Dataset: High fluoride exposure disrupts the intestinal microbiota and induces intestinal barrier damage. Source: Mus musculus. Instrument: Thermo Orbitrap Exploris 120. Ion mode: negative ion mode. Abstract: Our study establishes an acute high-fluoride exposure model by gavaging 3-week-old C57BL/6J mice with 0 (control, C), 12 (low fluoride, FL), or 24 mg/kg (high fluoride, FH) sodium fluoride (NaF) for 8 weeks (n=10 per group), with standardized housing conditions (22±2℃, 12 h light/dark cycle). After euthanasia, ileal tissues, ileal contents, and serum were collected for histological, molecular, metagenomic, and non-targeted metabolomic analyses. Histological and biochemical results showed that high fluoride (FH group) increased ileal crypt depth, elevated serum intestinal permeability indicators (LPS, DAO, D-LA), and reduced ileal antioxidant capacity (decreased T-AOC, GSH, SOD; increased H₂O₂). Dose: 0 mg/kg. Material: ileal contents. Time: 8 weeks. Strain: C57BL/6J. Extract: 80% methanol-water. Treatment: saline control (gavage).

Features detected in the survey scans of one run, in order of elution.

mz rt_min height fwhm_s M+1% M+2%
90.842 4.69 1.4e6 3 - -
611.423 4.69 9.0e5 2 - -
854.540 4.69 8.1e5 3 - -
505.210 4.69 8.0e5 4 - -
814.051 4.69 7.1e5 3 - -
464.301 4.69 6.9e5 4 - -
203.894 4.69 5.7e5 3 - -
704.901 4.70 2.8e6 4 71 -
933.499 4.70 1.3e6 3 62 -
909.044 4.70 1.2e6 3 75 -
908.037 4.70 9.4e5 4 - -
446.256 4.70 9.2e5 3 - -
546.280 4.70 6.2e5 3 - -
393.191 4.70 1.4e6 2 24 -
113.322 4.70 1.1e6 3 - -
696.905 4.70 9.7e5 2 - -
879.528 4.70 7.7e5 2 - -
895.592 4.70 7.2e5 2 - -
809.520 4.71 1.6e6 2 36 -
831.560 4.71 1.1e6 3 - -
896.594 4.71 7.5e5 3 - -
537.304 4.71 5.6e5 3 - -
483.295 4.71 4.9e5 2 - -
500.759 4.71 3.7e6 3 57 -
939.584 4.71 3.4e6 3 58 21
911.499 4.71 2.8e6 3 56 15
837.548 4.71 1.1e6 3 - -
835.533 4.71 7.9e5 2 - -
466.226 4.71 7.3e5 4 - -
448.306 4.71 7.0e5 2 - -
875.497 4.71 6.4e5 5 62 -
915.487 4.71 5.6e5 2 - -
520.363 4.71 1.4e6 2 - -
475.267 4.71 1.1e6 3 - -
423.274 4.71 9.6e5 3 - -
607.129 4.71 7.9e5 2 32 -
873.592 4.71 7.4e5 3 - -
467.210 4.72 1.9e6 4 26 -
487.305 4.72 9.4e5 3 - -
503.231 4.72 7.0e5 5 - -
947.478 4.72 5.9e5 2 - -
962.634 4.72 5.6e5 2 55 -
439.224 4.72 4.7e5 2 - -
593.359 4.72 2.6e6 2 35 -
297.615 4.72 1.1e6 8 - -
555.210 4.72 1.0e6 2 28 38
311.222 4.72 6.7e5 4 - -
511.327 4.72 4.8e5 3 - -
260.108 4.72 4.7e5 3 - -
199.805 4.73 7.5e5 6 - -
598.213 4.73 6.7e5 3 - -
503.300 4.73 6.7e5 4 38 -
540.336 4.73 6.0e5 7 - -
505.327 4.73 4.8e5 2 - -
288.619 4.73 3.5e6 11 32 -
195.810 4.73 1.5e6 6 - -
481.316 4.73 9.7e5 3 - -
654.273 4.73 8.5e5 3 42 -
316.632 4.73 7.9e5 10 - -
295.608 4.73 7.9e5 11 - -
317.640 4.73 5.9e5 10 - -
234.819 4.73 5.8e5 10 - -
197.808 4.74 1.7e6 6 - -
634.304 4.74 6.4e5 4 - -
221.085 4.74 5.4e5 3 - -
631.224 4.74 5.1e5 3 51 -
489.322 4.74 5.1e5 3 - -
479.319 4.74 4.4e5 5 - -
377.200 4.74 3.0e6 9 20 -
90.171 4.74 8.3e5 1 - -
253.144 4.74 7.6e5 2 - -
207.994 4.74 5.7e5 4 - -
467.264 4.74 5.6e5 3 - -
431.243 4.74 4.8e5 2 - -
594.240 4.75 1.1e6 10 32 -
279.767 4.75 7.8e5 6 - -
571.236 4.75 7.2e5 2 37 -
461.290 4.75 5.6e5 4 - -
960.619 4.75 4.4e5 2 69 -
499.752 4.75 3.2e6 3 45 -
543.299 4.75 2.6e6 3 32 -
329.233 4.75 2.4e6 4 20 -
90.171 4.75 2.0e6 1 - -
217.853 4.75 1.6e6 10 - -
605.113 4.75 1.2e6 4 45 -
90.283 4.75 1.0e6 2 - -
553.194 4.75 9.9e5 4 50 -
491.754 4.75 9.0e5 2 46 -
478.316 4.75 8.4e5 3 - -
277.770 4.75 7.5e5 6 - -
214.859 4.75 6.8e5 6 - -
833.517 4.75 5.6e5 3 69 -
112.819 4.75 5.1e5 2 - -
452.231 4.75 4.8e5 3 - -
702.887 4.76 1.1e6 2 92 -
508.208 4.76 8.0e5 3 - -
847.512 4.76 7.2e5 3 59 -
349.214 4.76 1.2e6 3 - -
90.395 4.76 1.2e6 3 - -
90.507 4.76 6.1e5 2 - -
101.024 4.76 5.5e5 13 - -
503.194 4.76 5.3e5 3 - -
200.858 4.76 4.9e5 10 - -
377.232 4.76 4.5e5 6 - -
425.290 4.76 4.4e5 3 - -
117.928 4.77 3.4e6 21 - -
719.509 4.77 2.1e6 2 41 -
413.163 4.77 1.4e6 2 22 -
837.546 4.77 7.4e5 2 - -
515.267 4.77 7.0e5 6 - -
225.061 4.77 6.4e5 12 - -
607.129 4.77 5.5e5 3 - -
691.268 4.77 4.5e5 2 - -
629.368 4.77 1.7e6 2 43 -
553.337 4.77 1.3e6 2 - -
394.168 4.77 1.3e6 4 - -
721.524 4.77 1.2e6 2 62 -
543.262 4.77 1.1e6 6 - -
801.551 4.77 6.5e5 2 42 -
559.330 4.77 5.8e5 6 - -
439.269 4.78 1.4e6 3 29 -
393.263 4.78 9.7e5 3 - -
799.535 4.78 6.6e5 2 - -
492.226 4.78 2.5e6 4 23 -
869.577 4.78 2.4e6 2 58 -
661.275 4.78 1.1e6 20 - -
384.274 4.78 4.7e5 3 - -
372.184 4.78 3.2e6 7 25 -
563.231 4.78 2.3e6 2 34 12
871.591 4.78 2.1e6 2 57 -
524.299 4.78 2.1e6 12 - -
765.441 4.78 2.0e6 3 51 16
421.258 4.78 1.4e6 2 26 -
620.288 4.78 7.1e5 2 57 -
327.217 4.78 5.3e5 11 - -
476.301 4.79 1.8e6 2 36 -
486.343 4.79 8.4e5 2 47 -
500.286 4.79 7.4e5 2 - -
231.931 4.79 6.2e5 13 - -
305.626 4.79 4.5e5 9 - -
469.280 4.79 1.6e6 4 - -
459.274 4.79 1.2e6 2 33 -
962.637 4.79 9.1e5 2 67 -
135.894 4.79 7.1e5 11 - -
572.289 4.79 6.9e5 3 - -
344.153 4.79 5.5e5 5 - -
796.539 4.79 4.6e5 3 - -
654.273 4.80 2.6e6 2 48 11
435.275 4.80 2.0e6 2 31 -
534.285 4.80 5.7e5 6 - -
302.598 4.80 4.7e5 10 - -
473.326 4.80 3.4e6 2 33 5
525.252 4.80 2.3e6 6 31 -
433.259 4.80 2.0e6 2 34 -
305.124 4.80 1.4e6 11 - -
237.116 4.80 1.0e6 8 17 -
192.928 4.80 5.1e5 6 - -
439.152 4.80 4.8e5 2 - -
357.264 4.80 4.7e5 3 - -
287.611 4.80 4.7e5 8 - -
985.499 4.81 1.3e6 2 59 -
199.996 4.81 7.2e5 11 - -
939.494 4.81 5.5e5 3 65 -
449.290 4.81 4.4e5 3 - -
285.207 4.81 1.9e6 4 21 -
485.290 4.81 1.6e6 3 33 -
505.327 4.81 5.2e5 2 - -
396.184 4.81 5.0e5 3 - -
243.160 4.82 1.8e6 2 15 -
495.296 4.82 1.7e6 2 32 -
511.272 4.82 6.7e5 8 - -
419.256 4.82 6.2e5 10 - -
495.331 4.82 4.6e5 4 - -
478.263 4.83 1.6e6 5 31 -
618.273 4.83 1.4e6 3 40 -
893.575 4.83 5.5e5 4 45 -
467.300 4.83 5.2e5 6 33 -
545.314 4.83 5.2e5 6 36 -
923.586 4.83 4.8e5 4 - -
651.410 4.83 4.8e5 3 33 -
924.622 4.83 4.6e5 3 76 -
501.285 4.84 1.5e6 3 32 -
921.572 4.84 5.6e5 4 63 -
638.245 4.84 5.4e5 2 - -
538.320 4.84 3.1e6 3 34 -
499.200 4.84 1.4e6 7 - -
615.226 4.84 8.7e5 3 57 -
907.595 4.84 6.1e5 3 68 -
297.619 4.84 5.2e5 3 - -
478.316 4.85 7.9e5 2 - -
193.087 4.85 7.8e5 3 - -
547.327 4.85 6.2e5 4 41 -
561.305 4.85 4.7e5 3 41 -
783.577 4.85 3.5e6 2 60 16
391.284 4.85 2.5e6 2 29 -
449.254 4.85 2.3e6 3 26 -
958.603 4.85 1.8e6 3 - -
491.210 4.85 1.3e6 3 - -
601.246 4.85 5.1e5 3 - -
944.627 4.86 7.9e5 2 62 -
